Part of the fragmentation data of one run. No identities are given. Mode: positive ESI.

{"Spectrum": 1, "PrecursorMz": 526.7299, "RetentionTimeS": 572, "peaks": [[80.9572,40],[97.1002,37],[135.0027,36],[184.8835,41],[184.9187,32],[186.8838,48],[190.9009,100],[197.1218,49],[208.9138,33],[226.9511,46],[235.1610,27],[238.9102,31],[253.8806,29],[269.0742,36],[272.8702,30],[305.2084,39],[309.1455,25],[310.3316,49],[343.7733,28],[343.8801,29],[349.7963,27],[367.8018,39],[381.2512,67],[381.3365,42],[382.3155,24],[382.3427,26],[432.7776,26],[471.8036,45],[481.7874,39],[482.7784,51],[485.2888,44],[487.3712,30],[507.8130,39],[509.4025,41],[519.8762,43],[524.4142,27]]}

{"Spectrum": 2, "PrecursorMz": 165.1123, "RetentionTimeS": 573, "peaks": [[80.9464,72],[119.9530,57],[124.0844,100],[124.1166,71],[125.0819,56],[148.0880,87],[165.1154,99]]}

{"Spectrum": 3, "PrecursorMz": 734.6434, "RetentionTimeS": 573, "peaks": [[107.9687,40],[116.0809,48],[119.0858,29],[135.0975,28],[215.0133,28],[222.1995,38],[226.9631,61],[270.2724,34],[283.2634,100],[284.2653,29],[284.9074,30],[290.0002,30],[310.9659,31],[311.2499,38],[311.3516,28],[342.7678,38],[346.7839,39],[362.9419,36],[376.9587,31],[395.3728,44],[396.8723,29],[433.8205,29],[437.3138,31],[444.8665,35],[471.3160,33],[497.3403,41],[512.8835,30],[520.0214,30],[528.6658,27],[566.4466,28],[590.5000,34],[600.7515,45],[665.4304,30],[720.3219,33],[731.3333,30],[734.6497,70]]}

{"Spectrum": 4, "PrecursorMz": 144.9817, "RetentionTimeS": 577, "peaks": [[98.0902,27],[103.9558,86],[121.9229,25],[121.9661,85],[123.9640,23],[144.9810,100]]}

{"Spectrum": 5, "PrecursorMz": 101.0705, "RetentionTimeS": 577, "peaks": [[101.0701,100],[101.1158,65]]}

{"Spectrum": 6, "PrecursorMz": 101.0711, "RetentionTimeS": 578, "peaks": [[101.0726,100]]}

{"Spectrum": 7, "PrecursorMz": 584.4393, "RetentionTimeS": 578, "peaks": [[80.9520,45],[135.1232,44],[138.1043,71],[140.0643,48],[158.9791,50],[161.0815,36],[177.1188,43],[209.9226,33],[216.9280,44],[226.9493,43],[248.8573,51],[270.0867,44],[280.8957,35],[282.2934,46],[283.2684,59],[313.2529,50],[343.7741,47],[345.9004,51],[349.0725,34],[353.3345,38],[368.9130,44],[389.1568,32],[446.8110,39],[448.8176,34],[468.7268,39],[470.7086,37],[492.8296,42],[502.3859,51],[514.7907,39],[537.4564,36],[540.5717,43],[550.5314,40],[554.6999,34],[581.2914,45],[581.4316,35],[582.4632,100]]}

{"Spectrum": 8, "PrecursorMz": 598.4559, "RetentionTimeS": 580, "peaks": [[90.9784,42],[133.0857,46],[158.9614,41],[183.1014,32],[183.2063,36],[184.8947,33],[190.0142,42],[213.1549,45],[216.9476,40],[221.1905,33],[226.9508,100],[227.2001,80],[227.9528,42],[243.9485,29],[264.8489,28],[268.8562,45],[285.8078,42],[294.9369,34],[295.0974,36],[296.8670,40],[306.8991,43],[317.1783,43],[326.2840,50],[336.9267,45],[346.7843,34],[364.8651,28],[367.1774,49],[433.3078,33],[453.2883,30],[469.7814,29],[484.8430,31],[550.8015,29],[583.4497,30],[595.4336,33],[595.4726,35],[596.4254,42]]}

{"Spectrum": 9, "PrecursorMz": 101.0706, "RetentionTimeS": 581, "peaks": [[101.0725,100]]}

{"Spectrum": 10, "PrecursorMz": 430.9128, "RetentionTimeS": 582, "peaks": [[90.9772,100],[107.9626,33],[116.1345,4],[151.0102,28],[158.9589,33],[179.0700,33],[184.9000,33],[196.8653,20],[199.1648,39],[206.8946,36],[226.9529,59],[244.8621,38],[250.8964,33],[252.8746,33],[264.8650,22],[267.0891,24],[295.9311,38],[296.8620,27],[297.1018,12],[306.8990,31],[310.2794,25],[311.2993,26],[320.8593,28],[346.7805,11],[365.0130,25],[386.8772,28],[408.7059,30],[422.2925,19],[427.8789,30],[429.1341,44],[429.2988,39],[429.3688,35]]}

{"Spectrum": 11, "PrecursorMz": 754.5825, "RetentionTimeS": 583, "peaks": [[81.0324,60],[87.0437,65],[130.1006,74],[147.1027,72],[209.0390,55],[223.1698,51],[225.1878,50],[233.0716,54],[233.1687,53],[247.1789,67],[253.2212,92],[256.8225,52],[258.9135,60],[274.9631,53],[284.8284,55],[291.2136,52],[299.9458,60],[317.3011,47],[327.8442,50],[339.2586,51],[352.8111,53],[408.8145,49],[408.9149,54],[411.3345,55],[420.8036,47],[447.7185,51],[453.7708,45],[516.8127,64],[547.6472,48],[593.8143,50],[636.3763,52],[687.7114,60],[691.9249,50],[751.5379,100],[751.8838,49],[752.4273,48]]}

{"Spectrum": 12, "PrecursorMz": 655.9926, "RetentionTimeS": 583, "peaks": [[115.1106,100],[117.0038,51],[117.0855,36],[133.0857,58],[141.1626,58],[173.1528,54],[216.9221,71],[218.9197,42],[226.9543,40],[233.1778,38],[296.1842,38],[309.2543,53],[309.2892,62],[310.8259,48],[311.2957,51],[314.7954,50],[316.8431,38],[325.1287,49],[352.8941,50],[371.1611,45],[401.7350,42],[420.7823,43],[422.8891,38],[462.7585,54],[474.3596,55],[476.8655,41],[485.8633,45],[488.7772,43],[497.3540,47],[506.7480,53],[518.7217,51],[557.5683,52],[580.6917,36],[610.1977,47],[619.5389,55],[653.4973,44]]}

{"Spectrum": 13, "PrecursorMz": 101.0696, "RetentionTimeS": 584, "peaks": [[100.1106,37],[101.0705,100]]}

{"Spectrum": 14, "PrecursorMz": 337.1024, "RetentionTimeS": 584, "peaks": [[137.0198,87],[140.0687,87],[141.0137,67],[225.1130,100],[269.9685,83],[273.2349,12],[319.3011,87],[335.1915,79]]}

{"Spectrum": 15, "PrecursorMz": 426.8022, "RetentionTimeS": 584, "peaks": [[87.8709,5],[90.9778,100],[132.9859,36],[167.1163,34],[184.8883,90],[190.9001,32],[208.9123,26],[221.9240,40],[244.8449,44],[252.8743,32],[254.8825,25],[258.0151,40],[258.8844,25],[310.8366,39],[311.8499,43],[314.8374,37],[315.9884,47],[341.2641,16],[342.7862,18],[378.8218,20],[419.1849,35]]}

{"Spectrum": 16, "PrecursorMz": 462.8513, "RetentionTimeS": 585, "peaks": [[90.9756,25],[104.0087,31],[158.9636,42],[183.2116,20],[184.8893,28],[185.1433,7],[226.9539,100],[227.9527,29],[228.9623,26],[244.9678,18],[254.8764,23],[279.9099,14],[294.0327,9],[294.9503,30],[296.8619,22],[303.0696,26],[320.2007,27],[326.8622,27],[326.9593,22],[346.7545,26],[376.7081,23],[414.7362,27],[421.3655,15],[444.1962,32],[445.2527,19],[448.1854,3],[460.3369,16]]}

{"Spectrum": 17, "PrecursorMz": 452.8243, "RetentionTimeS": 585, "peaks": [[91.0466,10],[101.0617,28],[133.0833,50],[150.9369,33],[155.0803,32],[158.9588,27],[177.1200,18],[216.9255,100],[217.9266,28],[218.9230,40],[226.9513,62],[240.9643,10],[249.9180,15],[252.8734,26],[267.1475,29],[282.8176,17],[284.8170,16],[284.9076,34],[285.8094,27],[295.1177,28],[302.8205,20],[304.8164,28],[337.8576,13],[382.2342,6],[382.8757,20],[383.0703,23],[388.8151,16],[407.3430,28],[410.8507,18],[432.1909,26],[432.7449,25],[451.3136,23]]}

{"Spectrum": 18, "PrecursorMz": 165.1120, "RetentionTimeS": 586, "peaks": [[139.3451,42],[149.0767,35],[165.1139,100]]}

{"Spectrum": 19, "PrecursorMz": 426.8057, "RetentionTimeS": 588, "peaks": [[90.9746,100],[109.0975,34],[128.0678,43],[184.8825,53],[190.9058,46],[191.0651,43],[191.9096,56],[198.8647,41],[216.9182,45],[239.0918,39],[241.0446,32],[242.8257,38],[252.8815,22],[262.9080,43],[292.9395,59],[310.8364,29],[310.8925,44],[312.8304,30],[378.8203,30],[407.3286,39],[411.3828,46],[425.2840,40]]}

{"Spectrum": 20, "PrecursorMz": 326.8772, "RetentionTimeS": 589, "peaks": [[90.9770,87],[92.9783,8],[93.9103,3],[107.9687,27],[120.9894,35],[158.9669,100],[160.8743,14],[162.9054,22],[177.1225,17],[184.8863,28],[186.1074,32],[191.1474,36],[233.8976,37],[238.8980,18],[251.1103,24],[251.9111,20],[260.8842,18],[261.8870,18],[282.8308,31],[286.1604,22],[288.8976,21],[325.3148,27]]}

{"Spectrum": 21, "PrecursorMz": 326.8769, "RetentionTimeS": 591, "peaks": [[90.9760,65],[120.9849,23],[158.9641,100],[159.9678,22],[190.8945,22],[190.9302,31],[206.9143,16],[228.8988,21],[279.9052,22],[281.9120,42],[311.8216,6]]}

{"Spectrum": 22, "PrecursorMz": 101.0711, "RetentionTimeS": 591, "peaks": [[101.0704,100]]}

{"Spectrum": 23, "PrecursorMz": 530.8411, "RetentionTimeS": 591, "peaks": [[80.9482,20],[87.0583,31],[90.9748,28],[158.9620,49],[167.1059,25],[177.1144,33],[190.8972,20],[192.0691,26],[208.8835,29],[222.1401,21],[223.8797,17],[226.9525,100],[226.9809,21],[228.9950,21],[229.0462,27],[237.1037,30],[239.1406,17],[261.1088,16],[266.8547,18],[306.8080,14],[315.9706,22],[326.8941,18],[347.7950,20],[352.8217,18],[353.8007,16],[392.7719,20],[397.8390,17],[401.8976,27],[414.7761,13],[446.7256,21],[460.3021,19],[465.1728,39],[483.9364,18],[487.2701,19],[492.6870,15],[513.4370,14]]}

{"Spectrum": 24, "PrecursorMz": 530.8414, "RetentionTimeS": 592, "peaks": [[101.0576,41],[158.9674,49],[175.0331,32],[184.8888,9],[190.0193,24],[200.9551,35],[207.1316,22],[216.9149,24],[222.9348,21],[226.9531,100],[227.1876,9],[227.9583,20],[255.2220,11],[258.0021,16],[284.8199,21],[285.8105,30],[296.8581,22],[309.8028,33],[327.0810,42],[332.8116,24],[339.2763,35],[352.8291,31],[362.9335,32],[369.7830,28],[373.7847,32],[393.7968,23],[396.8443,16],[414.7841,28],[415.7645,32],[445.7891,11],[445.9360,10],[446.7339,13],[460.7499,32],[471.2767,20],[487.3578,29],[506.3802,50]]}

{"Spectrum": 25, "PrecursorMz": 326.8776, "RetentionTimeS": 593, "peaks": [[87.9623,24],[90.9752,100],[135.0051,47],[158.9662,76],[216.9240,32],[218.8725,25],[223.9484,21],[244.1843,36],[261.8903,19],[262.8402,17],[267.0987,39],[267.1604,30],[304.9239,33],[309.1737,24]]}

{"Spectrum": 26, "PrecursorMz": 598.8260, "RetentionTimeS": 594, "peaks": [[90.9753,25],[111.1126,21],[158.9641,26],[200.9530,17],[204.9034,26],[216.9152,18],[221.1637,24],[224.0198,18],[226.9548,100],[252.8776,17],[268.9701,14],[271.2571,17],[310.8994,13],[326.8883,26],[327.2828,29],[331.1748,25],[353.2703,26],[362.9438,48],[383.9656,17],[385.2990,13],[403.7375,17],[415.7813,17],[421.7981,17],[426.9622,25],[429.8424,16],[430.9230,15],[432.8523,28],[439.3701,13],[451.7486,13],[460.8743,19],[461.9718,19],[495.2325,16],[530.6653,20],[532.6501,21],[546.8517,24],[555.8935,19]]}

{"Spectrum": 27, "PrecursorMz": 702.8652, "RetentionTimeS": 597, "peaks": [[158.9689,16],[191.0321,19],[202.8569,18],[217.1466,26],[226.9515,100],[227.9604,27],[232.9774,11],[238.9073,15],[242.0301,15],[247.9764,13],[254.8732,19],[270.9200,15],[282.8911,12],[345.9923,21],[362.9248,11],[402.7435,12],[430.9064,42],[430.9297,11],[442.8648,15],[446.7556,12],[447.2683,17],[482.7875,14],[498.9111,17],[499.9063,12],[500.8979,17],[524.4783,11],[541.6483,14],[564.7921,11],[566.8898,22],[577.8828,12],[623.7466,18],[634.8775,11],[662.1169,25],[698.9757,17],[699.4908,16],[700.0079,21]]}

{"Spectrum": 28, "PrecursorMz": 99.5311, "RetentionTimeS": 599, "peaks": [[74.9363,24],[79.0152,20],[83.9955,9],[87.0038,29],[88.0012,18],[88.0226,100],[89.0019,9],[89.0263,10],[91.0248,10],[96.0073,18],[97.0092,61],[97.0284,76],[98.0060,35]]}

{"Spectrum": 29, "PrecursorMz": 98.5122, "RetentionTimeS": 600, "peaks": [[77.9969,8],[79.0164,5],[86.0066,3],[86.0503,3],[87.0033,100],[88.0033,3],[88.0223,19],[89.0731,4],[90.0064,5],[90.8815,3],[91.0237,3],[95.0107,3],[96.0090,66],[97.0095,6]]}

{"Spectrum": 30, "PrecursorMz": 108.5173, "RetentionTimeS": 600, "peaks": [[75.9949,7],[81.9547,7],[86.0056,20],[86.9545,10],[87.0036,100],[89.0056,12],[90.9477,47],[91.9440,6],[95.0101,21],[96.0094,51],[98.0150,60],[98.9503,8],[99.0120,19],[100.0170,12],[100.0329,11],[105.0123,29]]}

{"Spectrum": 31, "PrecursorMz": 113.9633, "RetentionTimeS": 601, "peaks": [[90.9460,41],[91.9459,23],[98.9740,30],[99.0026,24],[101.0575,19],[102.0050,7],[108.0112,27],[108.9582,22],[113.9641,100]]}

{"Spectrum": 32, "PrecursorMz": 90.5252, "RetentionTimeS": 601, "peaks": [[79.0168,54],[87.0027,9],[87.9696,19],[88.0022,40],[88.0227,100],[88.1020,34],[89.0168,53]]}

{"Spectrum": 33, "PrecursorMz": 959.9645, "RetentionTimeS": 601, "peaks": [[90.9782,19],[173.0399,11],[235.1455,13],[295.9133,12],[356.4078,7],[378.7783,13],[381.7982,14],[495.1342,9],[509.7406,13],[606.3279,7],[610.4910,5],[645.3478,13],[652.6252,10],[657.5403,10],[699.5842,13],[748.6585,12],[809.4661,9],[825.9686,10],[860.5165,8],[872.6713,15],[874.6104,8],[875.4512,15],[876.5515,13],[878.4418,14],[883.4512,17],[894.4341,14],[894.4757,6],[922.0160,11],[930.5045,10],[939.4400,13],[944.7729,4],[957.9907,11],[959.9637,100]]}

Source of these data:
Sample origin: Homo sapiens
Acquired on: maXis
Time: week 0.5
Clinical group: healthy
Treatment: personal products before study
Method: C18 positive ESI, maXis Q-TOF
Material: skin swab, Face
Dataset: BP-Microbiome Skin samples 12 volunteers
